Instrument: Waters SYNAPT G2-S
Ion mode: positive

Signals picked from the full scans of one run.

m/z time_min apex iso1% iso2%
265.142 29.00 3.2e2 - -
193.085 29.00 3.2e2 - -
177.127 29.01 9.2e2 - -
247.078 29.01 8.0e2 - -
263.092 29.01 7.6e2 - -
225.195 29.01 6.6e2 - -
341.192 29.01 6.5e2 - -
236.170 29.01 6.3e2 - -
111.080 29.01 6.2e2 - -
241.179 29.01 5.7e2 - -
283.191 29.01 4.9e2 - -
311.042 29.01 4.4e2 - -
327.160 29.01 4.3e2 - -
189.090 29.01 4.1e2 - -
261.127 29.01 4.1e2 - -
261.146 29.01 3.6e2 - -
437.215 29.03 7.1e2 - -
280.263 29.03 5.6e2 - -
365.228 29.03 5.5e2 - -
195.101 29.03 5.1e2 - -
183.174 29.03 5.0e2 - -
263.236 29.03 4.5e2 - -
79.054 29.03 3.9e2 - -
153.054 29.03 3.3e2 - -
113.060 29.06 9.5e2 - -
234.186 29.06 9.4e2 - -
69.033 29.06 8.7e2 - -
99.081 29.06 7.7e2 - -
392.207 29.06 7.5e2 - -
233.153 29.06 6.7e2 - -
119.049 29.06 6.1e2 - -
139.112 29.06 6.0e2 - -
121.065 29.06 5.9e2 - -
267.158 29.06 5.6e2 - -
101.060 29.06 4.8e2 - -
201.128 29.06 4.3e2 - -
401.214 29.06 4.1e2 - -
231.138 29.06 3.7e2 - -
421.351 29.06 3.6e2 - -
339.158 29.10 8.4e2 - -
264.195 29.10 7.2e2 - -
207.138 29.10 6.5e2 - -
292.226 29.10 5.7e2 - -
311.220 29.10 5.3e2 - -
526.426 29.10 5.3e2 - -
458.468 29.10 4.9e2 - -
225.186 29.10 4.7e2 - -
481.278 29.10 4.2e2 - -
427.268 29.10 3.7e2 - -
411.233 29.10 3.5e2 - -
235.131 29.13 9.5e2 - -
139.076 29.13 8.2e2 - -
261.184 29.13 5.2e2 - -
335.181 29.13 3.5e2 - -
227.164 29.16 8.1e2 - -
425.156 29.16 7.6e2 - -
357.222 29.16 7.4e2 - -
193.121 29.16 7.1e2 - -
151.112 29.16 5.9e2 - -
398.181 29.16 5.7e2 - -
371.098 29.16 5.3e2 - -
333.204 29.16 4.9e2 - -
409.256 29.16 4.5e2 - -
151.075 29.16 4.5e2 - -
437.179 29.16 4.2e2 - -
228.233 29.18 8.8e2 - -
129.091 29.18 8.5e2 - -
251.212 29.18 6.7e2 - -
325.199 29.18 6.4e2 - -
213.186 29.18 5.7e2 - -
281.210 29.18 5.4e2 - -
323.165 29.18 5.3e2 - -
291.156 29.18 4.3e2 - -
341.177 29.19 8.7e2 - -
163.112 29.19 8.5e2 - -
611.242 29.19 6.6e2 - -
207.174 29.19 6.3e2 - -
236.168 29.19 6.0e2 - -
606.289 29.19 5.6e2 - -
538.645 29.19 5.4e2 - -
305.246 29.19 4.8e2 - -
279.193 29.19 4.6e2 - -
111.044 29.19 4.4e2 - -
539.278 29.19 4.3e2 - -
477.208 29.19 3.9e2 - -
134.117 29.19 3.4e2 - -
458.270 29.19 3.2e2 - -
351.148 29.20 9.4e2 - -
181.122 29.20 8.9e2 - -
311.256 29.20 8.3e2 - -
339.177 29.20 8.2e2 - -
351.247 29.20 7.1e2 - -
299.256 29.20 5.8e2 - -
407.240 29.20 4.9e2 - -
379.244 29.20 4.5e2 - -
117.070 29.20 4.3e2 - -
251.126 29.20 3.5e2 - -
161.132 29.22 9.7e2 - -
123.117 29.22 9.6e2 - -
355.208 29.22 9.6e2 - -
